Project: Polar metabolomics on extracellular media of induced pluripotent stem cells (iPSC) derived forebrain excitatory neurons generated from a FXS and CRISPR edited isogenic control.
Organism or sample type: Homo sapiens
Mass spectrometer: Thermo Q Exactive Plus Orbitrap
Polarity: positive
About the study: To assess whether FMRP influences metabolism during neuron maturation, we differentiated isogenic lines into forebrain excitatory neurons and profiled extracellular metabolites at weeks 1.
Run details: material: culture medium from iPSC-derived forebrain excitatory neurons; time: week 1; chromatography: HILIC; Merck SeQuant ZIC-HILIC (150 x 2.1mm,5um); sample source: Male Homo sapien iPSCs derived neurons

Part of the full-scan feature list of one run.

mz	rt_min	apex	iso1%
118.083	12.87	7.2e4	-
138.103	12.87	2.5e4	-
211.200	12.87	2.3e4	-
197.129	12.89	2.4e4	-
196.133	12.89	2.2e4	-
167.107	12.89	2.0e4	-
120.081	12.92	2.6e5	-
252.144	12.92	3.5e4	-
100.025	12.92	3.2e4	-
234.918	12.92	3.1e4	-
88.073	12.92	2.6e4	-
149.023	12.94	3.3e5	-
233.915	12.94	8.5e4	-
143.048	12.94	3.2e4	-
170.081	12.94	2.8e4	-
257.148	12.94	2.8e4	-
105.074	12.94	2.3e4	-
118.099	12.96	3.3e4	-
156.981	12.96	3.0e4	-
159.100	12.96	2.7e4	-
87.045	12.96	2.5e4	-
74.076	12.96	2.1e4	-
70.066	12.99	2.7e5	-
128.144	12.99	3.3e4	-
172.146	12.99	2.5e4	-
164.120	13.01	1.9e4	-
235.913	13.04	6.2e4	-
175.094	13.04	4.9e4	-
175.192	13.04	3.4e4	-
325.047	13.04	3.2e4	-
429.278	13.04	3.1e4	-
241.180	13.04	3.0e4	-
128.071	13.06	4.2e5	-
124.041	13.06	1.5e5	-
179.154	13.06	1.2e5	-
114.103	13.06	7.5e4	-
156.150	13.06	2.7e4	-
134.081	13.06	2.6e4	-
118.082	13.08	8.1e4	-
166.097	13.08	3.8e4	-
192.102	13.08	3.7e4	-
116.062	13.08	3.6e4	-
105.954	13.08	3.4e4	-
130.162	13.08	2.7e4	-
107.071	13.08	2.5e4	-
83.050	13.08	2.2e4	-
160.133	13.08	2.1e4	-
175.111	13.11	3.5e5	-
157.108	13.11	1.2e5	-
198.104	13.11	6.2e4	-
175.045	13.11	5.1e4	-
393.182	13.11	4.8e4	-
165.102	13.11	3.0e4	-
140.997	13.11	2.8e4	-
199.186	13.11	2.2e4	-
238.115	13.13	1.9e5	13
175.108	13.13	1.3e5	-
292.198	13.13	1.3e5	-
175.096	13.13	1.0e5	-
175.143	13.13	8.3e4	-
180.136	13.13	7.7e4	-
175.134	13.13	5.8e4	-
175.137	13.13	5.7e4	-
247.176	13.13	4.6e4	-
131.129	13.13	4.1e4	-
189.123	13.13	4.1e4	-
74.091	13.13	3.9e4	-
129.074	13.13	3.7e4	-
159.096	13.13	3.6e4	-
118.073	13.13	3.0e4	-
171.109	13.13	2.7e4	-
409.159	13.13	2.5e4	-
182.136	13.13	2.5e4	-
371.212	13.16	1.5e5	-
368.196	13.16	5.7e4	-
180.074	13.16	5.2e4	-
392.227	13.16	5.0e4	-
317.060	13.16	4.9e4	-
408.188	13.16	4.1e4	-
152.107	13.16	3.7e4	-
235.048	13.16	3.6e4	-
197.129	13.16	3.4e4	-
70.066	13.18	3.1e5	11
237.081	13.18	1.5e5	-
254.092	13.18	1.4e5	-
179.090	13.18	1.3e5	-
277.073	13.18	4.8e4	-
371.200	13.18	4.4e4	-
253.058	13.18	3.5e4	-
398.265	13.18	3.3e4	-
600.283	13.18	3.1e4	-
211.200	13.18	3.0e4	-
150.091	13.18	2.8e4	-
203.184	13.18	2.6e4	-
173.129	13.18	2.5e4	-
312.083	13.18	2.4e4	-
349.230	13.20	1.5e5	-
393.194	13.20	6.5e4	-
259.075	13.20	5.2e4	-
238.180	13.20	3.1e4	-
343.045	13.20	2.7e4	-
120.093	13.20	2.5e4	-
314.269	13.20	2.4e4	-
213.123	13.20	2.3e4	-
291.069	13.20	1.9e4	-
131.086	13.23	4.6e5	-
219.083	13.23	3.9e5	9
175.127	13.23	3.7e5	-
74.099	13.23	9.6e4	-
103.956	13.23	5.8e4	-
175.101	13.23	5.5e4	-
241.065	13.23	4.3e4	-
275.040	13.23	4.1e4	-
213.075	13.23	3.9e4	-
174.112	13.23	3.0e4	-
235.057	13.23	2.4e4	-
175.112	13.25	3.1e5	-
317.047	13.25	3.6e4	-
70.066	13.28	3.0e5	-
175.131	13.28	8.0e4	-
175.043	13.28	4.0e4	-
123.092	13.28	3.7e4	-
105.074	13.28	2.4e4	-
276.074	13.30	6.7e4	-
240.112	13.30	4.7e4	-
275.091	13.30	3.0e4	-
319.030	13.30	2.6e4	-
130.050	13.30	2.5e4	-
95.061	13.35	4.5e5	-
155.082	13.35	3.6e4	-
146.154	13.35	2.5e4	-
181.097	13.35	2.2e4	-
237.196	13.37	4.0e4	-
192.102	13.37	3.7e4	-
156.074	13.37	2.4e4	-
104.107	13.40	3.8e5	-
173.129	13.40	3.3e4	-
167.107	13.40	2.3e4	-
188.107	13.40	2.1e4	-
238.144	13.40	2.0e4	-
160.133	13.42	3.0e4	-
373.322	13.42	2.2e4	-
158.137	13.42	2.0e4	-
229.166	13.45	7.8e4	-
212.105	13.45	4.3e4	-
130.050	13.45	4.0e4	-
215.094	13.45	2.3e4	-
113.110	13.45	1.8e4	-
168.946	13.49	2.9e4	-
106.052	13.49	2.7e4	-
185.128	13.49	2.3e4	-
97.085	13.49	2.3e4	-
170.925	13.49	1.9e4	-
83.050	13.52	2.0e4	-
119.093	13.52	1.8e4	-
140.070	13.54	3.0e4	-
103.055	13.54	2.4e4	-
85.051	13.54	2.1e4	-
184.133	13.54	2.1e4	-
118.082	13.57	7.0e4	-
143.011	13.57	2.4e4	-
133.086	13.57	2.4e4	-
154.098	13.57	2.2e4	-
203.007	13.59	6.6e4	-
195.138	13.59	2.1e4	-
206.025	13.59	1.8e4	-
180.139	13.59	1.7e4	-
183.168	13.61	2.5e4	-
223.954	13.64	3.6e4	-
220.925	13.64	2.9e4	-
111.075	13.64	2.5e4	-
160.116	13.64	2.5e4	-
234.918	13.66	4.0e4	-
389.345	13.66	1.6e4	-
222.920	13.69	3.4e4	-
159.100	13.69	2.9e4	-
238.898	13.69	2.2e4	-
146.137	13.69	1.8e4	-
149.071	13.71	3.4e4	-
239.932	13.71	3.0e4	-
181.097	13.71	2.6e4	-
170.081	13.71	2.5e4	-
134.081	13.71	2.2e4	-
118.069	13.74	2.3e4	-
200.201	13.74	2.1e4	-
118.082	13.76	7.2e4	-
137.082	13.76	2.2e4	-
164.930	13.78	7.5e4	-
166.098	13.78	2.4e4	-
119.061	13.78	2.1e4	-
187.108	13.78	2.0e4	-
104.071	13.81	3.6e5	-
218.984	13.81	6.1e4	-
215.094	13.81	2.4e4	-
137.107	13.81	2.2e4	-
120.092	13.83	2.9e4	-
140.070	13.83	2.2e4	-
198.906	13.83	2.1e4	-
126.128	13.83	2.0e4	-
178.058	13.83	1.9e4	-
